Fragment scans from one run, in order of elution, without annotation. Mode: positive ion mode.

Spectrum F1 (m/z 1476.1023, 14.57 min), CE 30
Main peaks at m/z 591.534; 603.534.
Other peaks at m/z 263.236; 265.255; 334.041; 592.538; 604.540.

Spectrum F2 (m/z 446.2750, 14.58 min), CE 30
Main peaks at m/z 59.060; 88.112; 97.064; 350.421; 402.227.

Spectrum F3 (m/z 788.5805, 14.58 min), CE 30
Main peaks at m/z 102.055; 184.073; 339.290; 352.321.
Other peaks at m/z 95.086; 97.101; 185.078; 186.077; 307.301; 367.817.

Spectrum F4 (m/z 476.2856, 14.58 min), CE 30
Main peaks at m/z 59.060; 88.112; 102.128; 143.015.

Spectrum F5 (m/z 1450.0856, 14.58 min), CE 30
Main peaks at m/z 184.074; 565.520; 603.534; 1046.628.

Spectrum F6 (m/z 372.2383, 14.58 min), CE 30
Main peaks at m/z 78.073; 88.112; 100.905; 247.931; 257.155; 318.660.

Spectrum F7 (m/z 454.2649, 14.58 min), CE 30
Main peaks at m/z 88.111; 135.166; 313.876; 378.441.

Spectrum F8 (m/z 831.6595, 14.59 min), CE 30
Main peaks at m/z 102.055; 184.074; 603.538; 647.574; 648.582; 772.572.

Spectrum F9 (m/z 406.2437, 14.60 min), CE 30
Main peaks at m/z 59.060; 88.112; 169.084; 200.236.

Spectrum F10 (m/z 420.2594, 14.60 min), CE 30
Main peaks at m/z 60.058; 64.328; 86.463; 97.065; 152.400; 174.396.

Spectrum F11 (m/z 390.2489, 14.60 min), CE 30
Main peaks at m/z 71.085; 149.023.
Other peaks at m/z 56.144; 72.802; 88.113; 293.534.

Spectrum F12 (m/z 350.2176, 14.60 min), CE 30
Main peaks at m/z 56.497; 58.196; 97.065; 154.343; 163.155.

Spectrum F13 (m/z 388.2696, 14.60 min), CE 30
Main peaks at m/z 50.425; 56.447; 69.543; 71.066; 82.564; 88.112; 137.792; 163.676; 359.278.

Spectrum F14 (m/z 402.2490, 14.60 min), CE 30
Main peaks at m/z 60.996; 88.112; 99.045; 102.128; 224.220.

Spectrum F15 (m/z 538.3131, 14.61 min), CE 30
Main peaks at m/z 102.055; 339.289.
Other peaks at m/z 88.111; 117.954; 215.926; 261.107; 517.615; 527.731.

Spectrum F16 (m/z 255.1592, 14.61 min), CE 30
Main peaks at m/z 111.044; 112.836; 172.803.

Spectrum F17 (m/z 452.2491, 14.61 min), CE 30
Main peaks at m/z 63.028; 89.060; 133.086; 239.149; 319.009; 361.920.

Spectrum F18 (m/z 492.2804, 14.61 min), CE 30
Main peaks at m/z 59.060; 88.112; 94.862; 97.064; 102.128; 139.111; 148.821; 162.822; 275.154.

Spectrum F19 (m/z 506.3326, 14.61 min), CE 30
Main peaks at m/z 88.112; 95.090; 129.929; 266.830; 296.145; 303.148; 484.800.

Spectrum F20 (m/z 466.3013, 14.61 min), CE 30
Main peaks at m/z 62.937; 133.071; 194.832; 277.233; 459.669.

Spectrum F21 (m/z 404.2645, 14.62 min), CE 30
Main peaks at m/z 59.060; 88.112; 88.888; 113.958; 297.262.

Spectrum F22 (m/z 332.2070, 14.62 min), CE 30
Main peaks at m/z 63.158; 84.210; 88.112; 127.214; 150.248; 196.747; 237.863.

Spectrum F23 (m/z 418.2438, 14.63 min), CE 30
Main peaks at m/z 88.112; 96.963; 184.917; 287.946; 371.888.

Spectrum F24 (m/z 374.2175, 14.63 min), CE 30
Main peaks at m/z 59.060; 87.944; 88.112; 89.049; 182.972; 183.227; 215.785.

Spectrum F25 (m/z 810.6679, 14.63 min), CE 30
Main peaks at m/z 120.966; 184.073; 185.077; 186.078; 222.014.
Other peaks at m/z 86.096; 124.037; 307.300; 441.239; 709.531.

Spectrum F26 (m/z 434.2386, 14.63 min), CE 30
Main peaks at m/z 59.060; 77.071; 88.112; 99.044; 110.892.

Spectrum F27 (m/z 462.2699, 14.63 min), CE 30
Main peaks at m/z 60.984; 71.239; 73.169; 83.928; 88.112; 91.708; 199.437.

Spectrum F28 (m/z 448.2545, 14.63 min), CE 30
Main peaks at m/z 59.061; 80.911; 88.112; 123.080; 134.821; 174.175; 205.785; 443.827; 443.911.

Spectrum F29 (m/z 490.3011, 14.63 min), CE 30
Main peaks at m/z 62.041; 88.112; 121.102; 195.938; 434.129.

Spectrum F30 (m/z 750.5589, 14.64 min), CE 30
Main peaks at m/z 88.112.
Other peaks at m/z 184.073; 217.123; 438.873.

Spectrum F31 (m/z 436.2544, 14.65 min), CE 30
Main peaks at m/z 71.086; 149.023; 167.033.
Other peaks at m/z 216.968; 304.006; 306.970.

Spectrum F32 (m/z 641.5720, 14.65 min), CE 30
Main peaks at m/z 83.049; 113.060; 173.081; 402.050.

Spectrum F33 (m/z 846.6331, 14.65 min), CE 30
Main peaks at m/z 146.982; 184.075; 195.225; 327.201; 591.537; 663.540.

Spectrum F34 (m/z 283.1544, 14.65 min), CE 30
Main peaks at m/z 53.941; 117.310; 139.566; 238.110.

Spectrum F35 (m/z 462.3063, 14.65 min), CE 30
Main peaks at m/z 50.433; 88.112; 99.045; 205.317; 307.603; 340.596; 404.952.

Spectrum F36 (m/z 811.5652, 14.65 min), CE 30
Main peaks at m/z 184.073; 185.077; 186.078; 222.014.
Other peaks at m/z 86.096; 95.086; 120.966; 124.037; 498.161; 562.747.

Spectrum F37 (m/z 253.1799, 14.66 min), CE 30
Main peaks at m/z 60.867; 67.595; 127.331; 164.566.

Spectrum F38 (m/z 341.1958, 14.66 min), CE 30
Main peaks at m/z 65.796; 83.678; 94.742; 117.321; 162.000; 192.631; 203.491; 274.740.

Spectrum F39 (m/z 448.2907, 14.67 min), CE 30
Main peaks at m/z 59.060; 88.112; 126.144; 295.206.

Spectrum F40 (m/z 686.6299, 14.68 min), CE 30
Main peaks at m/z 76.897; 153.016; 641.506.

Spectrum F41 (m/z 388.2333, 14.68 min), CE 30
Main peaks at m/z 56.500; 88.112; 132.138; 145.414; 216.349; 219.888.

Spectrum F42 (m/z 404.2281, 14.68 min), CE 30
Main peaks at m/z 78.052; 87.881; 88.112; 192.151; 207.955; 283.239.

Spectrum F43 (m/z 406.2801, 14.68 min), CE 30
Main peaks at m/z 93.227; 181.467; 203.484; 237.935; 267.849.

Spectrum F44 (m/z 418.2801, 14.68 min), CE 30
Main peaks at m/z 63.320; 77.348; 80.870; 115.830; 125.441; 199.529.

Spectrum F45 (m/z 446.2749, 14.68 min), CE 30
Main peaks at m/z 88.112; 101.896; 181.105; 402.106; 440.121.

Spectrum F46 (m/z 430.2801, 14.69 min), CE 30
Main peaks at m/z 50.058; 55.062; 83.503; 88.112.

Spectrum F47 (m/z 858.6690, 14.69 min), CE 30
Main peaks at m/z 184.073.
Other peaks at m/z 800.619.

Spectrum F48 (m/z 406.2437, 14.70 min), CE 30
Main peaks at m/z 59.863; 85.871; 120.819.

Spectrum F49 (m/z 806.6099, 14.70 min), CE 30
Main peaks at m/z 184.073.
Other peaks at m/z 86.096; 446.532.

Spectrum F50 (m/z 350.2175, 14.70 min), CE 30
Main peaks at m/z 54.626; 56.147; 65.028; 302.434; 331.811.

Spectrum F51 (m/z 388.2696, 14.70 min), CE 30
Main peaks at m/z 51.145; 54.151; 60.817; 88.111; 112.483; 121.474; 131.956; 154.494; 174.722; 333.611.

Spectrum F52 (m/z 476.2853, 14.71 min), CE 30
Main peaks at m/z 102.122; 138.110; 211.966; 250.837.

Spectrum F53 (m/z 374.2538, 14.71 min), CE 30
Main peaks at m/z 50.009; 50.334; 56.454; 60.649; 68.692; 69.748; 76.191; 125.050; 202.732; 298.435.

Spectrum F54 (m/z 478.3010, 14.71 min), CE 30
Main peaks at m/z 66.851; 73.503; 88.112; 92.299; 181.106.

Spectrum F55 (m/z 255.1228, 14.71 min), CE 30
Main peaks at m/z 59.278; 59.379; 104.582; 114.424; 121.103; 128.882; 174.751; 177.952; 182.441; 228.307.

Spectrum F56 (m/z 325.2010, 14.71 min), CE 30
Main peaks at m/z 64.785; 66.579; 122.347; 157.728.

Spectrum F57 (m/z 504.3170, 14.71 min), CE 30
Main peaks at m/z 88.112; 98.997; 204.877; 312.718.

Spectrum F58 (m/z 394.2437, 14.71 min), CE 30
Main peaks at m/z 68.311; 103.240; 195.120; 197.152; 279.530.

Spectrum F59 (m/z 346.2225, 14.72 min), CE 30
Main peaks at m/z 82.789; 82.929; 98.496; 229.583; 272.778; 302.499.

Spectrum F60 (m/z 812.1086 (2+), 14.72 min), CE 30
Main peaks at m/z 184.073.
Other peaks at m/z 185.077; 504.348; 617.549; 639.537; 640.538; 763.527; 800.615; 822.594; 823.603.

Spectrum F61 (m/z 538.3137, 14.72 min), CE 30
Main peaks at m/z 74.345; 275.281; 378.829.

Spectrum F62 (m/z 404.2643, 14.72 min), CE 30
Main peaks at m/z 63.777; 78.531; 84.326; 119.154; 143.336.

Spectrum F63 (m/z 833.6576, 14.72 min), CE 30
Main peaks at m/z 184.073.
Other peaks at m/z 235.772; 492.370; 775.603.

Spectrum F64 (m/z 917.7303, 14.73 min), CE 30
Main peaks at m/z 184.073.
Other peaks at m/z 300.015; 301.013; 302.011; 497.717; 504.345; 505.347; 574.683; 800.618.

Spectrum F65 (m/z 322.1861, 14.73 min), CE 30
Main peaks at m/z 53.971; 72.990; 118.154.

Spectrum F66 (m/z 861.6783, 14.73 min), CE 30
Main peaks at m/z 90.407; 137.189; 184.073; 185.076.

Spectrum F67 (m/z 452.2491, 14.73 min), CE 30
Main peaks at m/z 71.239; 87.094; 133.086; 133.474; 156.721; 175.602; 205.380.

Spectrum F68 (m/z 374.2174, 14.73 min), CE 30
Main peaks at m/z 76.413; 86.054; 99.419; 299.629; 311.162; 331.138.

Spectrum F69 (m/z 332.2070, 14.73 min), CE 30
Main peaks at m/z 61.754; 86.679; 100.887; 114.440; 124.242; 124.789; 144.745; 149.634; 211.397.

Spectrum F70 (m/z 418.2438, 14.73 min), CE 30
Main peaks at m/z 117.039; 125.866; 245.119; 250.946.

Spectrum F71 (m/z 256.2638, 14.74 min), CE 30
Main peaks at m/z 74.452; 83.282; 109.582; 134.273; 256.263.

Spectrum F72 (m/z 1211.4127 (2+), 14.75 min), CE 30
Main peaks at m/z 184.073; 504.345; 639.535; 640.539; 763.529; 822.600; 823.604.
Other peaks at m/z 518.360; 764.524; 800.620.

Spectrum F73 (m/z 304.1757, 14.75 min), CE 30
Main peaks at m/z 118.057; 120.680; 134.386.

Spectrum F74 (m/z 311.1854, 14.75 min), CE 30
Main peaks at m/z 57.313; 58.036; 67.285; 72.641; 74.783; 141.472.

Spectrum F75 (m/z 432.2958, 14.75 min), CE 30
Main peaks at m/z 72.384; 88.112; 159.065; 175.195; 194.460.

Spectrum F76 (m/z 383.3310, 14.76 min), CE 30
Main peaks at m/z 166.263; 190.731; 264.472; 383.330.

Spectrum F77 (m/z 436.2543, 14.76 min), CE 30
Main peaks at m/z 149.023; 190.923; 238.861; 413.184.

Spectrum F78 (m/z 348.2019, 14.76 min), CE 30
Main peaks at m/z 50.883; 53.283; 68.287; 117.979; 288.769.

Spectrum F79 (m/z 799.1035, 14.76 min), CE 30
Main peaks at m/z 184.073.
Other peaks at m/z 86.096; 125.000; 146.982.

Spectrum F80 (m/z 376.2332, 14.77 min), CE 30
Main peaks at m/z 53.683; 61.017; 88.439; 136.718.

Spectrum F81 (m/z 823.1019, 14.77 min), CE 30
Main peaks at m/z 86.096; 146.982; 617.550; 639.532; 640.536; 763.524; 764.528.
Other peaks at m/z 95.085; 467.253; 618.553.

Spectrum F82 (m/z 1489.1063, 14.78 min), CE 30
Main peaks at m/z 184.073; 205.106; 603.540; 604.538.

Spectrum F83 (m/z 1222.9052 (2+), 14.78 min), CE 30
Main peaks at m/z 617.550; 639.531; 640.534; 763.524; 764.533; 822.597; 823.601.
Other peaks at m/z 641.538; 824.612; 1622.242.

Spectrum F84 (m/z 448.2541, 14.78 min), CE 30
Main peaks at m/z 58.512; 87.696; 88.112; 95.209.

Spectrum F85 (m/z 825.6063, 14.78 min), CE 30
Main peaks at m/z 146.982; 184.073; 641.538; 642.546; 825.606.
Other peaks at m/z 148.986; 185.076; 620.560; 765.527; 766.542.

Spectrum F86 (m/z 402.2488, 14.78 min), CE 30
Main peaks at m/z 56.946; 95.124; 256.976; 331.203.

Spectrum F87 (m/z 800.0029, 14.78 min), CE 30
Main peaks at m/z 184.073.
Other peaks at m/z 86.096.

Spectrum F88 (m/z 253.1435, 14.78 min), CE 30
Main peaks at m/z 51.402; 59.279; 59.653; 63.602; 85.403; 92.966; 99.863; 160.929.

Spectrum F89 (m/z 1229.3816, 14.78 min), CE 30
Main peaks at m/z 152.828; 184.074; 363.986; 501.463; 504.344; 518.361; 519.360; 617.557; 873.588.

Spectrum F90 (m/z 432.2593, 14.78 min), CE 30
Main peaks at m/z 60.554; 64.025; 77.761; 88.112.

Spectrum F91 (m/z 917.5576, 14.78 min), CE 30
Main peaks at m/z 184.073.
Other peaks at m/z 106.880; 184.053; 300.015; 301.013; 429.815; 504.348; 518.362; 800.615.

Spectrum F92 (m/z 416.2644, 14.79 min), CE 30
Main peaks at m/z 56.745; 88.112; 213.513; 306.911.

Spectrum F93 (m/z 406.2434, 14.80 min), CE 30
Main peaks at m/z 58.766; 155.437; 200.676.

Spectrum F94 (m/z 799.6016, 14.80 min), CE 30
Main peaks at m/z 184.073.
Other peaks at m/z 86.096.

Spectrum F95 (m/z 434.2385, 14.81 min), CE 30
Main peaks at m/z 55.932; 193.602; 256.795; 289.281.

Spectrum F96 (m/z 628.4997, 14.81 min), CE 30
Main peaks at m/z 89.060; 133.086; 235.271; 251.033; 279.878; 318.735; 348.368.

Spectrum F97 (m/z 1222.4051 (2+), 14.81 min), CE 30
Main peaks at m/z 617.551; 639.535; 640.536; 763.525; 764.529; 822.599; 823.604.
Other peaks at m/z 388.249; 618.550; 2328.301.

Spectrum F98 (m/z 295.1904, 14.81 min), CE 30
Main peaks at m/z 50.898; 75.945; 123.080; 260.258.

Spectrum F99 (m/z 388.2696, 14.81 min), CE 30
Main peaks at m/z 88.112; 120.949; 265.990; 360.142.

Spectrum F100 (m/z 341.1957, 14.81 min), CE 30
Main peaks at m/z 63.018; 117.034; 123.079; 126.596; 281.492.

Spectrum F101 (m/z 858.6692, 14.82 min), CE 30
Main peaks at m/z 184.073.
Other peaks at m/z 800.618.

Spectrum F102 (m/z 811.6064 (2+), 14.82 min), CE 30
Main peaks at m/z 184.073.
Other peaks at m/z 185.077; 504.346; 617.559; 639.534; 640.532; 763.526; 800.616; 822.596; 823.605.

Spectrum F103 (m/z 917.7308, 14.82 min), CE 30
Main peaks at m/z 184.073; 504.345; 800.613.
Other peaks at m/z 300.014; 301.014; 505.344; 518.364; 519.362; 740.215.

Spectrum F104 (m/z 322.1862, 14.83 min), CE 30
Main peaks at m/z 77.297; 79.869; 84.089; 144.228; 163.355.

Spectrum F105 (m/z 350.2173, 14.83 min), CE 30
Main peaks at m/z 50.200; 97.388; 119.614; 185.163; 200.500.

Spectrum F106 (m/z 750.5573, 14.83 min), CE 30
Main peaks at m/z 88.112; 184.074; 707.502.
Other peaks at m/z 108.064; 162.116; 164.009.

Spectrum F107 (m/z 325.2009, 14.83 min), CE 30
Main peaks at m/z 68.705; 74.123; 94.325; 103.458; 275.736.

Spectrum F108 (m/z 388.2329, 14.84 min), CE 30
Main peaks at m/z 88.112; 110.975; 123.100; 139.114; 331.732; 362.075.

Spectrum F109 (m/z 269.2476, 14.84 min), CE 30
Main peaks at m/z 51.963; 78.896; 110.861; 169.148.

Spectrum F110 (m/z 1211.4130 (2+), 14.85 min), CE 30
Main peaks at m/z 184.073; 209.090; 639.533; 822.600; 823.609; 1486.090.

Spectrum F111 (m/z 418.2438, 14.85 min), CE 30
Main peaks at m/z 88.112; 101.060; 123.081; 124.840; 310.762.

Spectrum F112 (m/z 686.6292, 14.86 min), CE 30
Main peaks at m/z 108.145; 113.059; 383.386.

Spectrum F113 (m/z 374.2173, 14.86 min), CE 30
Main peaks at m/z 65.080; 88.112; 272.999; 288.080; 347.986.

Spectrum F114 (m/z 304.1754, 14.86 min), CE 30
Main peaks at m/z 99.452; 118.825; 215.992; 216.651; 220.306; 233.066.

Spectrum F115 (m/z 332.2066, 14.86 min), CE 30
Main peaks at m/z 67.736; 71.819; 73.389; 77.242; 81.096; 88.112; 99.081; 110.558.

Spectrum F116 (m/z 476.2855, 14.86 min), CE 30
Main peaks at m/z 71.049; 91.121; 104.847; 203.849; 284.868; 284.917; 305.365; 353.833.

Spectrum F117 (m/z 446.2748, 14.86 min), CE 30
Main peaks at m/z 61.603; 74.619; 88.112; 90.715; 101.160; 102.127; 208.422.

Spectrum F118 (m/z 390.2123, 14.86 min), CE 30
Main peaks at m/z 88.112; 149.023.
Other peaks at m/z 104.073; 167.034; 175.811; 271.067.

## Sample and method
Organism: Caenorhabditis elegans
Acquired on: Thermo Orbitrap ID-X Tribrid
Run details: time: day 1 adult; method: positive mode lipidomics, C18; genotype: osm-8(dr170) ptr-23(dr180) double mutant; medium: NGM plates with OP50, 51 mM NaCl; material: whole worms (day 1 adults); chromatography: Reversed phase; Thermo Accucore Vanquish C18+ UHPLC (100 x 2.1mm, 1.5um)
Study: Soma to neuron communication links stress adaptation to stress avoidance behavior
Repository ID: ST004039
